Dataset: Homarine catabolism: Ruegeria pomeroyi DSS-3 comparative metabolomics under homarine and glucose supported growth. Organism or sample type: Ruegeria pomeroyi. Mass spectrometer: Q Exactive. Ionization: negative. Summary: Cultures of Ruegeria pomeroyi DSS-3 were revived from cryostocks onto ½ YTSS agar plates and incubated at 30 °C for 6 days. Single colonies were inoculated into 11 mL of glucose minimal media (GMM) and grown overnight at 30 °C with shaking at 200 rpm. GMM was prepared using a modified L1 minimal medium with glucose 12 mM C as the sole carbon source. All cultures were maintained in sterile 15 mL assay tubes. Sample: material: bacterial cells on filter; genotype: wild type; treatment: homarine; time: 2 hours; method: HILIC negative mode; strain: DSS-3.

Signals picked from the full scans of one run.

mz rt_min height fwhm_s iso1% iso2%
204.0887 20.30 5.3e4 34 - -
85.0395 20.30 5.1e4 97 - -
149.0540 20.30 5.1e4 13 - -
158.0715 20.30 4.9e4 29 - -
141.0295 20.30 4.5e4 27 - -
122.0713 20.30 4.5e4 13 - -
141.0659 20.30 4.4e4 6 - -
214.9333 20.30 4.4e4 8 - -
255.1001 20.30 4.4e4 9 - -
180.0408 20.30 4.1e4 8 - -
218.0680 20.30 3.8e4 10 - -
110.0429 20.32 1.1e5 16 - -
230.1044 20.32 4.7e4 8 - -
98.0347 20.34 8.8e4 11 - -
176.0459 20.34 6.5e4 11 - -
168.0771 20.34 5.6e4 16 - -
153.0297 20.34 5.0e4 8 - -
214.0811 20.35 9.8e4 6 - -
144.9745 20.37 4.7e4 29 - -
141.0005 20.41 7.6e4 38 - -
146.0350 20.43 1.0e5 18 - -
142.0401 20.43 5.1e4 66 - -
176.0822 20.43 4.1e4 12 - -
230.1044 20.43 3.4e4 7 - -
155.0453 20.45 5.3e4 20 - -
226.8227 20.46 4.7e4 19 - -
99.0552 20.46 4.5e4 16 - -
203.0569 20.46 4.4e4 40 - -
78.9578 20.46 3.7e4 22 - -
115.0389 20.48 9.4e4 36 - -
61.0160 20.48 5.4e4 6 - -
115.0057 20.48 4.2e4 15 - -
135.0666 20.49 6.5e4 21 - -
147.0302 20.49 6.1e4 26 - -
80.0106 20.49 5.8e4 68 - -
115.0290 20.49 5.6e4 8 - -
176.0459 20.49 5.5e4 27 - -
141.0659 20.49 4.7e4 25 - -
172.0508 20.49 4.3e4 15 - -
217.0728 20.49 3.6e4 10 - -
237.0892 20.49 3.3e4 8 - -
101.0595 20.52 1.4e5 6 - -
138.0924 20.52 7.1e4 29 - -
158.0351 20.52 5.5e4 24 - -
196.0623 20.56 3.6e4 10 - -
134.9809 20.57 4.5e4 58 - -
94.0398 20.62 5.3e4 11 - -
129.0546 20.63 5.4e4 110 - -
226.8205 20.63 4.3e4 8 - -
205.0942 20.63 3.9e4 28 - -
82.0398 20.68 3.5e5 52 - -
108.0192 20.68 2.6e5 11 - -
111.0552 20.68 2.4e5 142 - -
84.0191 20.68 1.4e5 12 - -
178.0615 20.68 1.3e5 18 - -
94.0035 20.68 1.3e5 8 - -
120.0192 20.68 1.2e5 9 - -
107.0370 20.68 8.6e4 17 - -
76.0028 20.68 8.5e4 8 - -
220.0837 20.68 7.0e4 7 - -
168.0407 20.68 7.0e4 12 - -
230.1045 20.68 6.7e4 16 - -
149.0347 20.68 5.2e4 26 - -
255.1000 20.68 5.0e4 10 - -
218.0680 20.68 4.8e4 20 - -
167.0567 20.68 4.6e4 14 - -
196.0622 20.68 4.5e4 10 - -
97.0032 20.68 4.4e4 8 - -
176.0570 20.68 4.3e4 25 - -
155.0453 20.68 3.8e4 8 - -
132.0386 20.68 3.7e4 8 - -
79.0289 20.68 3.5e4 9 - -
180.0408 20.68 3.5e4 18 - -
164.0651 20.70 4.5e4 20 - -
206.9520 20.70 4.2e4 27 - -
116.9584 20.70 3.8e4 41 - -
159.0304 20.71 5.1e4 44 - -
149.0539 20.71 4.5e4 17 - -
78.9578 20.74 4.9e4 97 - -
155.0355 20.76 3.5e4 9 - -
171.1382 20.79 4.5e4 9 - -
217.0727 20.81 3.9e4 12 - -
117.0447 20.81 3.4e4 23 - -
179.0568 20.82 1.1e5 4 - -
158.0463 20.82 7.3e4 9 - -
183.0669 20.82 5.8e4 49 - -
169.0511 20.82 5.7e4 11 - -
172.0509 20.82 4.6e4 12 - -
176.0822 20.82 4.1e4 19 - -
243.0999 20.82 4.1e4 7 - -
246.0996 20.82 3.7e4 7 - -
235.1211 20.82 3.6e4 5 - -
115.0501 20.84 4.9e4 20 - -
237.0893 20.85 3.6e4 10 - -
232.0837 20.85 3.5e4 11 - -
61.0165 20.87 5.2e4 11 - -
76.0028 20.87 5.0e4 9 - -
207.0883 20.87 4.4e4 18 - -
73.0157 20.89 4.1e4 25 - -
103.0389 20.89 4.0e4 14 - -
61.0038 20.90 4.8e4 9 - -
153.0296 20.90 4.5e4 27 - -
220.9358 20.90 4.3e4 27 - -
88.0028 20.92 1.7e5 66 - -
165.0407 20.92 4.8e4 74 - -
180.0772 20.92 4.2e4 8 - -
298.9138 20.92 4.0e4 30 - -
239.1048 20.92 3.7e4 10 - -
117.0910 20.93 4.6e4 113 - -
82.0479 20.93 3.8e4 10 - -
283.6298 20.93 3.3e4 5 - -
61.0257 20.95 7.5e4 13 - -
143.0704 20.95 5.2e4 26 - -
61.0087 20.95 4.9e4 23 - -
80.9639 20.96 3.7e5 4 - -
61.0167 20.98 9.3e4 5 - -
214.9333 21.00 4.5e4 42 - -
237.1243 21.00 4.1e4 53 - -
173.9566 21.01 3.8e4 34 - -
97.0031 21.01 3.8e4 24 - -
137.0539 21.01 3.7e4 12 - -
121.0396 21.03 2.2e5 30 - -
196.0623 21.03 5.9e4 21 - -
226.8232 21.03 5.5e4 26 - -
159.0303 21.03 5.0e4 21 - -
190.0617 21.03 3.7e4 12 - -
123.9012 21.03 3.5e4 18 - -
256.9463 21.03 3.5e4 16 - -
172.0508 21.03 3.3e4 6 - -
214.0806 21.04 1.1e5 36 - -
244.0839 21.04 4.8e4 8 - -
96.9837 21.04 4.2e4 43 - -
192.0773 21.04 4.2e4 13 - -
204.0887 21.07 6.5e4 14 - -
141.0660 21.07 4.4e4 8 - -
220.0838 21.07 4.1e4 7 - -
180.0407 21.07 3.5e4 5 - -
132.9833 21.09 1.3e5 132 - -
147.0191 21.09 4.6e4 10 - -
218.0680 21.12 4.7e4 15 - -
129.0910 21.14 8.3e4 91 - -
61.0044 21.14 3.9e4 16 - -
156.0405 21.14 3.5e4 9 - -
228.0887 21.19 7.5e4 25 - -
230.1045 21.19 4.8e4 21 - -
203.0569 21.19 4.4e4 12 - -
115.0290 21.19 4.3e4 23 - -
207.0884 21.19 4.3e4 8 - -
134.9597 21.19 3.6e4 17 - -
146.0714 21.20 1.1e5 42 - -
151.0698 21.20 3.7e4 13 - -
173.9770 21.20 3.6e4 6 - -
123.8581 21.20 3.3e4 18 - -
243.0999 21.22 4.8e4 21 - -
167.0567 21.22 4.4e4 28 - -
123.0300 21.22 3.8e4 12 - -
126.0186 21.22 3.6e4 12 - -
211.0732 21.22 3.6e4 11 - -
206.9520 21.23 4.9e4 29 - -
96.9762 21.25 1.2e5 51 - -
162.0301 21.25 5.7e4 12 - -
199.0619 21.25 5.5e4 17 - -
174.0778 21.25 5.5e4 21 - -
204.0886 21.25 4.9e4 8 - -
137.0539 21.25 4.9e4 10 - -
219.0884 21.25 4.4e4 9 - -
128.0091 21.25 4.0e4 12 - -
217.0727 21.25 3.6e4 9 - -
61.0167 21.26 1.0e5 11 - -
168.0771 21.26 4.6e4 47 - -
142.9622 21.26 3.9e4 11 - -
226.8209 21.30 3.7e4 10 - -
61.0007 21.31 2.7e5 57 - -
214.0815 21.31 9.8e4 6 - -
102.9875 21.31 5.8e4 39 - -
103.0388 21.33 4.2e4 22 - -
220.0837 21.33 3.4e4 12 - -
80.0106 21.34 5.2e4 52 - -
228.0698 21.34 4.2e4 17 - -
157.0113 21.36 4.7e4 47 - -
156.9075 21.41 1.7e5 54 - -
160.9092 21.41 6.7e4 27 - -
61.0040 21.41 4.4e4 12 - -
61.0085 21.42 4.4e4 26 - -
126.0187 21.44 5.4e4 8 - -
141.0659 21.44 4.8e4 28 - -
243.0999 21.44 4.8e4 17 - -
115.0501 21.44 4.7e4 42 - -
255.1000 21.44 4.4e4 16 - -
93.0446 21.44 3.7e4 7 - -
143.0354 21.44 3.6e4 23 - -
214.0804 21.45 1.2e5 16 - -
132.9833 21.47 1.3e5 43 - -
61.0169 21.47 9.8e4 4 - -
104.0242 21.47 8.0e4 32 - -
158.9079 21.47 7.3e4 30 - -
117.0447 21.47 4.7e4 23 - -
96.0190 21.47 4.6e4 11 - -
164.0570 21.47 4.1e4 9 - -
71.0126 21.47 3.7e4 5 - -
85.0031 21.47 3.7e4 15 - -
105.0446 21.48 3.7e5 113 - -
130.0400 21.48 3.1e5 48 - -
98.0235 21.48 3.0e5 124 - -
168.0406 21.48 6.0e4 22 - -
200.0937 21.48 5.7e4 92 - -
237.1243 21.48 5.1e4 19 - -
199.0620 21.48 4.9e4 24 - -
217.0726 21.48 4.7e4 7 - -
159.0304 21.48 4.3e4 34 - -
284.2677 21.48 4.2e4 14 - -
147.0190 21.52 4.0e4 44 - -
120.9712 21.52 3.5e4 43 - -
156.0406 21.52 3.5e4 12 - -
173.9567 21.53 3.8e4 5 - -
115.0025 21.53 3.6e4 9 - -
242.1044 21.56 3.8e4 8 - -
169.0512 21.58 3.4e4 19 - -
125.0345 21.59 3.1e5 65 - -
99.0188 21.59 2.3e5 46 - -
72.9919 21.59 9.1e4 8 - -
107.0370 21.59 6.5e4 28 - -
180.0408 21.59 6.0e4 12 - -
232.0837 21.59 6.0e4 48 - -
132.0193 21.59 5.5e4 14 - -
176.0821 21.59 5.0e4 20 - -
123.0301 21.59 4.9e4 43 - -
241.0841 21.59 4.3e4 31 - -
144.9745 21.59 4.1e4 43 - -
137.0540 21.59 4.0e4 14 - -
147.0554 21.59 4.0e4 22 - -
220.0836 21.59 3.9e4 11 - -
118.0035 21.59 3.7e4 11 - -
248.9732 21.61 5.2e4 20 - -
215.0683 21.61 3.8e4 18 - -
128.0091 21.63 3.6e4 21 - -
90.0085 21.64 1.8e5 16 - -
158.0351 21.64 5.2e4 68 - -
115.0290 21.64 4.7e4 21 - -
61.0368 21.64 4.1e4 8 - -
226.0730 21.64 3.5e4 9 - -
156.0558 21.66 5.5e4 26 - -
133.9841 21.66 5.3e4 54 - -
207.0882 21.66 4.6e4 16 - -
157.0113 21.67 4.6e4 11 - -
105.9347 21.67 4.4e4 103 - -
61.0089 21.69 5.1e4 6 - -
185.0462 21.69 4.0e4 16 - -
61.0165 21.70 9.1e4 7 - -
226.8204 21.70 4.7e4 9 - -
229.0840 21.70 3.8e4 9 - -
214.0812 21.72 1.2e5 23 - -
63.9994 21.74 8.0e4 110 - -
157.9084 21.75 6.0e4 29 - -
243.0996 21.75 4.1e4 5 - -
61.0359 21.77 9.6e4 16 - -
146.0238 21.77 3.7e4 7 - -
61.0141 21.78 8.0e4 72 - -
95.0602 21.81 3.9e4 14 - -
256.9463 21.81 3.4e4 7 - -
94.0399 21.83 3.7e4 47 - -
105.0446 21.86 3.5e5 9 - -
147.0667 21.86 2.0e5 109 - -
225.0891 21.86 5.4e4 95 - -
176.0821 21.86 5.3e4 45 - -
178.0729 21.86 4.8e4 6 - -
220.0838 21.86 3.9e4 24 - -
99.0552 21.86 3.8e4 11 - -
79.0289 21.86 3.7e4 7 - -
213.0893 21.86 3.5e4 6 - -
223.0736 21.86 3.5e4 11 - -
218.1041 21.86 3.4e4 8 - -
61.0026 21.88 8.8e4 9 - -
158.0716 21.88 4.2e4 10 - -
272.9243 21.88 3.8e4 46 - -
96.9836 21.88 3.4e4 16 - -
123.0382 21.89 4.2e4 27 - -
118.9409 21.89 3.5e4 8 - -
188.0934 21.89 3.5e4 6 - -
164.0650 21.91 4.9e4 8 - -
168.0771 21.91 4.4e4 12 - -
338.8954 21.91 3.7e4 19 - -
85.0031 21.91 3.4e4 4 - -
240.0890 21.92 4.3e4 4 - -
141.0659 21.94 5.8e4 20 - -
134.9597 21.94 4.5e4 70 - -
165.0184 21.94 3.9e4 11 - -
61.0259 21.96 6.0e4 58 - -
61.0038 21.96 4.8e4 9 - -
157.0112 21.96 3.8e4 11 - -
235.1210 21.97 4.0e4 11 - -
258.9209 21.97 3.5e4 22 - -
123.9010 21.97 3.4e4 23 - -
118.0079 21.99 4.2e4 18 - -
82.9597 21.99 4.0e4 9 - -
256.9463 22.02 3.5e4 10 - -
129.0546 22.04 5.3e4 17 - -
61.0089 22.04 4.5e4 9 - -
229.0842 22.05 4.5e4 8 - -
61.0165 22.07 6.6e4 16 - -
246.0996 22.07 3.4e4 16 - -
95.0602 22.08 4.2e4 22 - -
131.0353 22.10 3.0e5 19 - -
196.0623 22.10 5.3e4 13 - -
61.0040 22.10 4.0e4 10 - -
96.0191 22.10 4.0e4 8 - -
84.0442 22.10 4.0e4 6 - -
189.0410 22.10 3.8e4 11 - -
250.9476 22.10 3.7e4 8 - -
98.0235 22.11 3.1e5 47 - -
159.0303 22.11 5.0e4 25 - -
328.9251 22.11 5.0e4 9 - -
226.8219 22.11 4.4e4 14 - -
147.0554 22.11 3.9e4 13 - -
92.0130 22.11 3.4e4 13 - -
148.9609 22.13 1.4e5 178 - -
180.0772 22.13 6.8e4 60 - -
176.0570 22.13 5.3e4 9 - -
192.0772 22.13 4.9e4 36 - -
230.1045 22.13 4.8e4 57 - -
172.0508 22.13 4.4e4 31 - -
218.0681 22.13 4.3e4 26 - -
156.0406 22.13 4.1e4 67 - -
112.0504 22.13 4.1e4 26 - -
112.0029 22.13 3.8e4 26 - -
94.9918 22.15 2.5e5 45 - -
100.9844 22.15 1.8e5 238 - -
107.0370 22.16 5.6e4 32 - -
97.0031 22.16 5.1e4 43 - -
167.0566 22.16 4.4e4 13 - -
135.0383 22.16 4.0e4 25 - -
116.9584 22.16 3.8e4 19 - -
164.0821 22.18 6.7e4 27 - -
127.0138 22.18 3.3e4 28 - -
217.0727 22.19 4.2e4 28 - -
207.0883 22.22 5.0e4 26 - -
168.0770 22.22 4.5e4 26 - -
122.0237 22.22 3.8e4 19 - -
214.0803 22.24 9.2e4 81 - -
142.0401 22.26 5.8e4 39 - -
164.0651 22.29 4.0e4 14 - -
93.0446 22.29 3.7e4 7 - -
165.0407 22.30 5.4e4 40 - -
85.0031 22.30 4.6e4 18 - -
185.0462 22.30 3.5e4 18 - -
205.0726 22.32 7.5e4 41 - -
61.0164 22.32 5.9e4 7 - -
115.0290 22.32 5.1e4 5 - -
169.0511 22.32 4.7e4 42 - -
147.0554 22.32 4.5e4 9 - -
117.0447 22.32 3.9e4 39 - -
255.0999 22.32 3.8e4 38 - -
229.0841 22.32 3.8e4 9 - -
136.0143 22.32 3.3e4 19 - -
226.0731 22.33 3.9e4 34 - -
94.0398 22.35 3.8e4 18 - -
272.9244 22.37 4.2e4 21 - -
194.9054 22.38 4.1e4 7 - -
143.0704 22.38 3.7e4 24 - -
103.0388 22.40 4.9e4 17 - -
151.0697 22.40 3.5e4 10 - -
115.0501 22.41 4.6e4 43 - -
232.9244 22.43 3.5e4 9 - -
180.0409 22.44 4.7e4 14 - -
284.2677 22.44 4.7e4 36 - -
220.0836 22.44 3.6e4 10 - -
165.0186 22.48 3.8e4 8 - -
328.9251 22.52 3.9e4 7 - -
217.0727 22.54 4.3e4 7 - -
82.0479 22.54 3.6e4 8 - -
61.0090 22.55 7.0e4 9 - -
199.1699 22.55 5.3e4 46 - -
173.9567 22.55 4.8e4 26 - -
194.0566 22.55 3.8e4 9 - -
61.0269 22.57 5.0e4 45 - -
117.0910 22.57 4.1e4 19 - -
118.0079 22.57 3.4e4 9 - -
61.0165 22.59 7.0e4 8 - -
262.9070 22.59 4.0e4 26 - -
118.9409 22.59 3.4e4 10 - -
214.0812 22.60 1.2e5 24 - -
158.9079 22.60 3.6e4 9 - -
248.9733 22.62 3.4e4 14 - -
96.9836 22.63 3.5e4 35 - -
164.0651 22.66 3.6e4 5 - -
166.9566 22.68 5.3e4 146 - -
61.0050 22.70 3.9e4 16 - -
94.9918 22.71 3.1e5 10 - -
176.0821 22.71 4.1e4 12 - -
189.0411 22.73 3.6e4 8 - -
71.0126 22.74 5.5e4 8 - -
164.0569 22.74 4.0e4 6 - -
105.0446 22.76 3.4e5 50 - -
222.9297 22.77 3.4e4 9 - -
125.0709 22.79 6.0e4 19 - -
124.0392 22.79 5.3e4 6 - -
96.0192 22.79 5.2e4 20 - -
143.0453 22.79 4.3e4 9 - -
146.0238 22.79 3.8e4 5 - -
151.0696 22.79 3.5e4 8 - -
